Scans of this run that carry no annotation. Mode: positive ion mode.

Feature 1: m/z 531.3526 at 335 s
89.055;2,97.098;1,124.078;1,133.083;3,144.075;1,155.097;1,177.110;2,188.100;1,199.124;1,221.139;1,395.230;1,520.360;1,520.863;1,531.352;100

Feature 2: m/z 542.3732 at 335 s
83.081;41,89.055;78,133.083;100,144.073;46,166.088;83,177.110;39,188.101;75,210.116;44,232.131;24,254.143;43,276.153;22,417.239;38,540.361;24,542.375;19

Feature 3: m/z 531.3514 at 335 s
83.081;1,89.055;2,133.083;1,144.075;1,155.096;1,177.110;1,188.101;1,221.136;1,395.226;1,520.359;1,520.862;1,528.873;1,529.377;1,531.351;100

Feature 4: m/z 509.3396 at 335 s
83.078;1,89.054;2,97.096;1,124.077;1,133.083;3,146.089;1,155.096;1,166.089;1,177.110;2,199.125;1,221.138;1,373.213;1,498.849;1,509.338;100

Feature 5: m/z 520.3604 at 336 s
83.081;27,89.055;68,97.097;36,133.082;71,144.074;49,166.088;100,177.110;56,188.102;31,210.113;21,221.137;21,232.130;30,517.312;24,517.824;21,520.358;18

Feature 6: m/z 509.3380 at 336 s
89.055;2,133.083;2,155.098;1,177.111;1,276.162;1,498.341;1,498.851;1,507.366;1,509.338;100

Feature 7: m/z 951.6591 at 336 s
947.707;2,948.707;1,951.658;100

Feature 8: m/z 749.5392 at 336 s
749.538;100

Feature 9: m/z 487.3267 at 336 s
80.049;1,83.080;1,89.055;4,97.097;1,102.062;1,124.077;1,133.084;3,155.095;1,177.110;3,199.121;1,221.138;1,485.364;1,487.325;100

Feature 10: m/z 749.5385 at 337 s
749.538;100

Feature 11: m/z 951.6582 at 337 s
947.708;2,948.709;1,951.658;100

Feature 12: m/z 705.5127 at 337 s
705.513;100

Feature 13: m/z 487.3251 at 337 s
89.053;2,97.097;1,111.113;1,133.083;2,166.087;1,188.098;1,232.130;1,351.198;1,484.312;1,484.391;1,485.382;1,487.325;100

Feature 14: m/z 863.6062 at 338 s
859.655;1,860.656;1,863.606;100

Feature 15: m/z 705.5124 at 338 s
705.512;100

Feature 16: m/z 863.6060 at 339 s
859.653;1,860.658;1,863.606;100

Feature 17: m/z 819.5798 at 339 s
815.627;1,819.580;100

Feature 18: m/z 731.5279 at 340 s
731.528;100

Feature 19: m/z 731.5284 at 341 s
731.528;100

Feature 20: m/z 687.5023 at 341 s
687.503;100

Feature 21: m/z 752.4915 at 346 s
89.054;2,133.082;2,144.073;1,177.110;2,210.115;1,221.138;1,341.342;1,741.496;1,741.994;1,748.525;1,749.532;1,750.010;8,750.513;6,752.490;100

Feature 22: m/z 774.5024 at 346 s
89.051;1,133.084;2,177.109;2,188.102;2,341.347;1,730.458;1,741.492;1,742.000;2,770.595;1,771.582;1,772.023;7,772.197;1,772.526;7,774.501;100

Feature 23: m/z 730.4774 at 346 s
89.055;1,133.083;2,177.113;1,188.103;1,221.136;1,719.487;1,727.997;7,728.500;6,730.476;100

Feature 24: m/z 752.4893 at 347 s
89.054;1,117.086;1,133.083;1,144.074;1,166.087;1,177.111;1,232.130;1,708.462;1,719.483;1,719.976;1,741.496;1,750.014;6,750.512;5,752.489;100

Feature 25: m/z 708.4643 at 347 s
89.054;1,117.087;1,133.083;2,166.088;1,177.111;2,188.102;1,199.123;1,221.140;1,341.342;1,697.470;1,697.971;1,705.986;6,706.487;5,708.463;100

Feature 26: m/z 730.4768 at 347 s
89.054;1,133.084;1,144.076;1,166.090;1,177.113;1,188.101;1,221.135;1,232.133;1,697.472;1,697.968;1,719.980;1,727.998;7,728.500;6,730.476;100

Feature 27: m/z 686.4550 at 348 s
89.054;2,133.082;3,166.089;1,177.110;3,186.122;1,199.124;1,215.145;1,221.135;1,243.149;1,265.164;1,675.463;1,683.974;5,684.475;4,686.450;100

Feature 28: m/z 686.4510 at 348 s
89.055;1,117.087;1,133.083;2,177.109;2,186.123;1,199.125;1,215.144;1,221.138;1,244.166;1,675.459;1,675.958;1,683.975;6,684.473;5,686.450;100

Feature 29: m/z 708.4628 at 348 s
89.054;2,133.083;2,166.088;1,177.113;1,188.101;1,298.170;1,365.133;1,421.238;1,675.451;1,675.953;1,697.473;1,705.984;6,706.492;5,708.464;100

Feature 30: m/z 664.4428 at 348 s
89.055;3,133.082;6,144.074;1,155.096;2,177.110;4,199.125;1,221.137;2,243.154;1,265.164;1,653.446;1,653.952;1,661.959;4,662.462;3,664.437;100

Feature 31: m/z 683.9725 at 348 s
89.055;22,117.089;12,133.081;30,166.092;9,177.110;28,186.121;10,221.137;16,243.153;10,244.165;8,336.258;8,653.942;9,675.461;18,675.963;13,683.974;100

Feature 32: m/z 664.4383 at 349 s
89.055;1,133.083;3,155.097;1,166.088;1,177.111;2,188.103;1,210.115;1,221.139;1,243.152;1,653.446;2,653.944;1,661.959;7,662.461;5,664.437;100

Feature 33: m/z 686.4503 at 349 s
89.054;1,117.086;2,133.082;2,175.132;1,177.112;1,186.123;1,199.125;1,215.145;2,273.184;1,653.450;1,675.455;1,683.973;6,684.474;5,686.450;100

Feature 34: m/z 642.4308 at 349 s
89.054;3,133.083;4,155.096;1,177.110;4,188.100;1,199.125;1,221.138;2,243.151;2,265.165;1,631.431;1,631.935;1,639.945;3,640.448;3,642.424;100

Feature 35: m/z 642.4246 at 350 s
89.054;2,117.086;1,133.083;2,155.097;1,177.111;3,221.137;1,265.164;1,631.430;1,631.935;1,639.947;5,640.447;4,642.424;100

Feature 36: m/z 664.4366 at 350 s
89.055;1,117.087;1,133.082;2,144.071;1,166.089;1,177.109;2,188.099;1,210.116;1,232.128;1,631.438;1,653.943;1,661.959;5,662.459;5,664.437;100

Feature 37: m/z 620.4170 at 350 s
89.055;3,124.078;1,133.083;5,155.097;2,177.110;4,199.123;2,221.137;3,477.989;1,540.005;4,558.013;2,609.419;1,617.931;2,618.435;3,620.411;100

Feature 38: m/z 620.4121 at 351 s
89.055;1,133.083;2,177.110;2,199.125;1,221.139;1,254.140;1,477.991;1,540.007;2,558.016;1,609.419;1,609.919;1,617.933;5,618.437;3,620.411;100

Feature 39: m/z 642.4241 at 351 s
89.055;2,117.087;1,133.083;2,166.088;1,175.131;1,177.110;1,188.103;1,221.140;1,609.421;1,631.435;1,631.935;1,639.947;3,640.452;3,642.424;100

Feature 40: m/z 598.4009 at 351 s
85.097;1,89.055;3,117.086;1,133.082;4,155.097;1,177.111;3,199.125;1,221.137;2,243.152;1,587.408;1,587.909;1,595.921;2,596.422;2,598.398;100

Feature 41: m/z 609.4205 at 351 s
85.096;34,89.055;100,133.083;99,144.074;61,166.088;57,177.111;45,188.102;52,210.116;34,221.138;27,232.130;45,254.143;36,606.384;65,606.884;52,609.424;49

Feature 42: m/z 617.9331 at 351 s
89.055;33,133.084;28,155.096;16,166.089;25,177.111;30,188.102;20,210.116;15,232.130;15,540.007;51,558.017;30,609.421;34,609.917;18,615.455;18,617.935;100

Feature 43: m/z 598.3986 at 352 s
89.055;1,133.083;2,177.110;2,199.124;1,221.136;1,587.408;2,587.911;1,595.921;3,596.422;2,598.398;100

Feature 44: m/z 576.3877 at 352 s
85.097;1,89.055;3,124.079;1,133.082;4,146.093;1,155.097;1,177.111;4,199.125;1,221.137;2,243.150;1,565.395;1,573.904;1,574.412;1,576.384;100

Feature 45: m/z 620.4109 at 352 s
89.053;2,133.084;2,166.087;1,247.931;1,289.944;1,475.995;1,477.989;2,540.005;7,558.017;3,587.409;1,609.422;1,617.937;2,618.435;3,620.411;100

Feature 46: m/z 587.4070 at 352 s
89.054;100,133.083;75,144.075;59,166.087;57,177.111;34,188.100;69,210.114;48,232.129;54,254.143;29,336.256;28,377.213;31,461.266;31,584.371;49,584.867;28

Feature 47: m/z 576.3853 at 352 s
89.056;2,133.082;2,144.073;1,155.096;1,166.089;1,177.110;2,188.104;1,199.124;1,221.136;1,565.394;1,565.894;1,573.907;1,574.408;2,576.385;100

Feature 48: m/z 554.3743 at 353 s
89.055;4,124.078;1,133.082;5,155.098;2,177.110;3,199.128;1,221.138;2,243.154;1,543.380;1,543.882;1,551.632;2,551.890;1,552.396;1,554.372;100

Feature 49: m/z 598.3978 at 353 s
89.055;2,133.082;2,166.090;1,177.109;1,188.102;1,210.117;1,232.129;1,565.390;1,565.895;1,587.407;1,587.907;1,595.921;2,596.429;2,598.398;100

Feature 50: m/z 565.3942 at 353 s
89.054;97,133.083;83,144.074;77,166.088;100,177.111;54,188.101;74,210.117;73,221.139;27,232.129;56,254.142;52,439.254;39,439.753;34,562.355;27,562.866;32

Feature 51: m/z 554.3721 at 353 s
89.055;2,133.082;2,155.096;1,166.089;1,177.110;2,199.123;1,210.115;1,221.137;1,543.380;1,543.883;1,551.632;1,551.895;1,552.394;1,554.372;100

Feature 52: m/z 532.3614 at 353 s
89.055;5,102.064;1,124.077;1,133.082;6,134.086;1,155.096;2,166.086;1,177.110;5,199.124;2,221.138;2,243.150;1,521.364;1,521.870;1,532.359;100

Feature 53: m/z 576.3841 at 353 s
89.055;1,133.082;2,144.072;1,177.111;1,188.102;1,210.115;1,277.217;1,295.224;1,439.258;1,543.370;1,565.398;1,573.910;2,574.410;2,576.385;100

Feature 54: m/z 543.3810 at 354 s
85.096;19,89.054;68,133.083;100,144.073;52,166.088;71,177.110;47,188.103;53,210.115;49,232.128;20,254.142;28,333.183;18,417.742;23,421.241;18,540.847;20

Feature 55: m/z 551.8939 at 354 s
89.055;100,133.084;74,166.087;25,177.110;43,188.102;35,221.140;27,232.130;39,277.215;25,296.228;24,417.241;29,543.385;65,543.881;51,544.389;30,551.893;83

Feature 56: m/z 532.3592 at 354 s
85.096;1,89.054;2,133.082;2,144.076;1,155.096;1,177.110;2,188.104;1,221.136;1,395.227;1,521.366;1,521.873;1,529.882;1,530.387;1,532.359;100

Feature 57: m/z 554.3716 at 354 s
89.055;1,133.084;1,144.075;1,166.088;2,199.124;1,210.116;1,232.132;1,277.212;1,295.226;1,543.383;1,551.632;5,551.889;1,552.645;1,554.372;100

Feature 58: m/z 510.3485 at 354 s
89.055;4,102.062;1,124.077;1,133.082;5,155.097;3,177.110;5,199.125;1,221.138;1,373.209;1,384.238;1,427.340;1,428.342;1,499.359;1,510.346;100

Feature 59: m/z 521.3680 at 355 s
85.096;22,89.055;100,97.097;26,133.083;99,144.074;55,166.088;78,177.111;84,188.103;55,210.117;52,221.138;24,232.124;26,377.206;23,395.227;49,421.241;23

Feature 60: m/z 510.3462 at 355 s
89.055;1,133.083;3,144.073;1,155.096;2,177.110;1,188.100;1,199.127;1,221.139;1,373.213;1,427.342;1,428.345;1,499.353;1,499.857;1,510.346;100

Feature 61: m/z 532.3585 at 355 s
89.056;2,133.084;2,166.087;1,177.112;1,188.101;1,377.214;1,395.227;1,417.252;1,521.374;2,525.290;1,529.278;1,530.307;1,530.361;1,532.359;100

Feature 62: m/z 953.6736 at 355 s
949.712;2,950.720;1,953.674;100

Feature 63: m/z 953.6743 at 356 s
949.723;2,950.723;1,953.674;100

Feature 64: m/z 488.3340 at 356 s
89.056;2,133.084;3,155.098;1,177.111;2,232.126;1,351.197;1,405.354;1,485.371;1,488.332;100

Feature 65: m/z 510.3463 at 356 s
89.054;1,133.082;2,134.087;1,177.107;2,188.113;1,254.147;1,276.157;1,427.339;8,428.343;5,429.342;1,499.364;1,507.324;1,508.376;1,510.345;100

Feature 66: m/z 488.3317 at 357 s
89.054;4,111.076;1,117.088;1,121.101;1,133.083;2,153.088;1,177.107;2,195.120;2,210.115;1,221.139;1,405.355;3,406.362;3,485.414;1,488.333;100

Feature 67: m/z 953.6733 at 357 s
133.083;1,865.638;1,949.721;2,950.726;1,951.638;1,953.674;100

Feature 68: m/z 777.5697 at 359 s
773.616;1,777.569;100

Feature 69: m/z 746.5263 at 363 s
99.075;31,117.083;59,157.101;33,185.113;32,186.124;97,215.146;100,233.175;28,244.163;84,273.190;45,302.213;45,331.234;35,389.252;55,447.295;48,505.336;56

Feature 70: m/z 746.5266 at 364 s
81.026;22,99.075;20,101.091;20,117.088;44,157.101;39,175.131;41,185.114;27,186.122;100,215.144;70,233.176;23,244.165;53,273.186;41,302.207;22,389.251;20

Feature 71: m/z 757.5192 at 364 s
81.025;1,117.087;2,176.144;1,215.144;2,244.162;1,291.207;1,302.204;1,337.100;1,351.302;1,754.543;2,755.039;4,755.543;3,755.599;2,757.517;100

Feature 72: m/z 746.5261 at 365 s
115.072;47,117.088;81,175.133;64,186.124;98,215.143;100,233.177;49,244.165;90,273.187;78,302.207;55,447.293;70,505.335;49,563.376;57,621.419;57,742.997;70

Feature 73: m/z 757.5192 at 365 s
99.076;1,184.073;2,215.145;2,302.204;2,331.213;1,337.109;3,505.337;1,572.335;1,738.518;1,755.043;2,755.540;3,755.588;2,755.993;2,757.518;100

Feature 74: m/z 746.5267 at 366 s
117.087;54,157.100;56,186.123;67,215.143;100,233.176;30,244.164;50,273.188;37,331.230;31,389.256;29,447.286;28,563.378;45,621.416;40,743.000;56,743.501;65

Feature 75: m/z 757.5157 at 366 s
117.089;3,157.096;2,244.166;1,337.107;3,389.247;1,447.300;2,483.341;1,743.581;2,746.538;2,754.539;2,755.045;5,755.497;2,755.593;4,757.517;100

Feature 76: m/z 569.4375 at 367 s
115.957;2,133.091;2,153.104;2,236.204;2,243.175;2,262.121;3,312.213;3,493.412;4,501.533;2,566.337;2,567.279;4,567.443;4,567.584;3,569.439;100

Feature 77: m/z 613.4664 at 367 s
115.071;3,173.120;4,217.189;2,395.303;2,395.365;2,428.267;2,429.091;2,429.372;3,471.379;3,497.425;3,610.470;4,611.391;4,611.471;6,613.463;100

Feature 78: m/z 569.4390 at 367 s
101.096;2,151.145;1,163.148;2,209.121;2,259.952;1,407.368;3,449.384;2,493.406;2,511.112;2,566.497;2,566.587;2,567.354;2,567.393;4,569.441;100

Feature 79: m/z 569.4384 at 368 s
133.083;4,191.109;2,195.116;2,251.125;2,407.320;3,435.151;2,493.406;3,525.284;2,531.518;2,566.440;3,566.492;4,567.450;4,567.481;3,569.437;100

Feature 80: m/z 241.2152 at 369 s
81.064;7,89.054;9,125.126;12,133.088;7,137.123;8,155.141;20,164.074;5,165.088;8,241.213;100

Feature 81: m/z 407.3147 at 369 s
101.067;2,109.097;5,121.063;2,192.181;5,192.203;2,229.197;3,257.041;3,257.224;4,284.242;3,372.055;3,378.198;2,405.169;6,405.361;2,407.314;100

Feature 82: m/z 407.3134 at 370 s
123.038;6,177.108;5,179.083;5,180.979;7,189.121;9,191.178;6,226.872;5,270.229;7,327.293;7,344.937;6,372.037;6,385.942;5,405.170;8,407.316;100

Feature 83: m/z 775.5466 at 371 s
117.087;79,157.105;55,175.130;61,186.123;100,215.145;61,233.175;36,244.163;82,273.188;59,302.205;59,331.226;79,505.333;41,563.378;37,621.428;42,679.466;50

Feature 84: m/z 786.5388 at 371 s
157.092;2,186.123;4,337.102;3,365.142;6,426.354;2,782.599;2,783.540;3,783.596;2,783.885;5,784.058;6,784.178;4,784.516;2,784.578;4,786.537;100

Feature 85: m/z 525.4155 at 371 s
109.092;2,185.022;2,234.053;3,293.190;3,337.117;3,465.182;3,479.920;3,493.097;4,509.849;4,522.597;24,523.277;3,523.312;3,523.601;12,525.413;100

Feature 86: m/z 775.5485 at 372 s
117.086;59,157.100;35,175.130;46,186.122;98,215.143;100,244.166;89,273.186;73,302.211;36,331.226;34,389.256;43,447.294;61,505.340;46,563.378;40,621.418;45

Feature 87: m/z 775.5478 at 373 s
117.087;54,157.100;34,186.122;100,215.143;80,233.176;34,244.165;81,273.186;100,302.210;62,331.225;32,389.261;35,447.297;51,621.419;30,737.500;37,772.013;36

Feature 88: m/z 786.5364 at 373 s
175.128;1,186.122;1,215.145;2,273.181;1,365.139;2,389.245;2,447.292;2,679.463;2,775.576;1,783.539;2,783.876;1,784.065;4,784.551;3,786.539;100

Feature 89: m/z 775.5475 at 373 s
117.086;61,157.100;38,175.132;51,186.122;89,215.145;100,233.175;36,244.164;78,273.188;69,331.227;34,389.254;50,447.293;38,505.336;51,621.414;34,771.512;36

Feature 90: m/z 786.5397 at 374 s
157.100;2,157.119;1,186.125;1,233.182;1,365.135;2,389.248;1,563.378;1,776.564;1,783.530;1,783.585;2,783.889;1,784.058;2,784.558;4,786.539;100

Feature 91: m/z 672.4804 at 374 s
99.074;62,108.080;87,115.071;70,117.088;72,137.104;91,166.128;62,175.134;100,186.123;43,215.143;62,224.169;39,233.175;85,389.246;35,447.292;54,505.336;44

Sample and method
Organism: Homo sapiens
Acquired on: maXis
Material: skin
Clinical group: healthy
Data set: DrugMetabolism
